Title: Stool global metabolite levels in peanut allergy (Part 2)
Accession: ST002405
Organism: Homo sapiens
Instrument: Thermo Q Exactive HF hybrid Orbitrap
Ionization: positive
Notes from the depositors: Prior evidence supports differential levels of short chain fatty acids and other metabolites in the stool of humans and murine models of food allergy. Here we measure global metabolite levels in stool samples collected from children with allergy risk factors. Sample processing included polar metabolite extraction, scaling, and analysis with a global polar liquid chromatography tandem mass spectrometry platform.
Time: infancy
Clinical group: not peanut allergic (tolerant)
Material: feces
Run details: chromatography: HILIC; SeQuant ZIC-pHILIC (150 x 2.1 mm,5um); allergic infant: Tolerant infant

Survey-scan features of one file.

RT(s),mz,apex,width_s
202,244.191,1.1e5,20
202,478.187,1.0e5,18
202,319.128,9.7e4,7
204,330.240,6.4e5,11
204,375.288,5.3e5,13
204,232.154,4.2e5,11
204,802.620,3.2e5,11
204,322.200,3.1e5,18
204,297.169,2.2e5,18
204,274.144,2.1e5,13
204,193.144,1.7e5,9
204,212.128,1.4e5,15
204,197.118,1.3e5,9
204,210.170,1.2e5,9
204,223.154,1.2e5,16
204,377.229,1.2e5,20
204,484.361,1.2e5,23
204,172.097,1.1e5,15
204,323.108,1.0e5,7
204,184.133,9.9e4,9
204,388.269,9.8e4,45
206,179.064,5.9e5,13
206,637.479,5.7e5,7
206,215.128,4.7e5,11
206,251.089,4.5e5,7
206,355.264,3.7e5,9
206,257.175,3.4e5,13
206,343.296,3.2e5,11
206,158.097,2.1e5,9
206,208.133,2.0e5,20
206,140.107,1.9e5,9
206,347.195,1.8e5,7
206,350.207,1.8e5,13
206,392.318,1.6e5,11
206,259.165,1.5e5,20
206,318.170,1.3e5,8
206,416.249,1.3e5,21
206,380.218,1.2e5,18
206,341.065,1.2e5,7
206,233.149,1.2e5,7
206,312.146,1.0e5,13
208,132.102,5.6e5,14
208,203.118,5.4e5,8
208,203.139,2.6e5,9
208,297.128,2.6e5,13
208,289.175,2.2e5,9
208,318.144,2.1e5,11
208,301.119,1.9e5,9
208,343.165,1.5e5,11
208,420.276,1.5e5,9
208,270.191,1.4e5,9
208,374.227,1.1e5,13
208,584.361,1.1e5,13
208,241.144,1.0e5,34
208,423.273,9.9e4,40
208,414.283,9.7e4,11
209,424.307,4.9e5,11
209,297.126,2.8e5,13
209,363.211,2.6e5,9
209,432.239,2.6e5,15
209,275.139,2.5e5,13
209,342.240,2.3e5,18
209,208.134,2.2e5,17
209,342.238,1.9e5,22
209,315.263,1.7e5,9
209,329.233,1.5e5,7
209,484.366,1.5e5,19
209,366.201,1.3e5,17
209,150.059,1.2e5,13
209,401.274,1.1e5,18
209,276.181,1.1e5,9
209,387.259,1.1e5,18
211,318.180,5.6e5,9
211,424.304,5.4e5,11
211,294.170,5.0e5,13
211,362.255,3.8e5,15
211,237.073,3.7e5,8
211,213.149,2.9e5,17
211,283.174,2.8e5,9
211,363.216,2.3e5,21
211,262.165,2.1e5,9
211,418.264,2.0e5,8
211,407.279,1.9e5,11
211,337.176,1.8e5,13
211,607.311,1.6e5,11
211,336.193,1.3e5,11
211,429.201,1.2e5,13
211,313.120,9.9e4,15
211,274.175,9.6e4,9
213,218.139,6.5e5,15
213,245.150,6.3e5,10
213,141.055,5.5e5,13
213,360.193,5.3e5,9
213,360.191,5.2e5,13
213,328.221,4.9e5,13
213,201.112,4.3e5,8
213,213.112,4.2e5,16
213,362.252,4.0e5,15
213,355.262,3.7e5,20
213,86.097,3.1e5,19
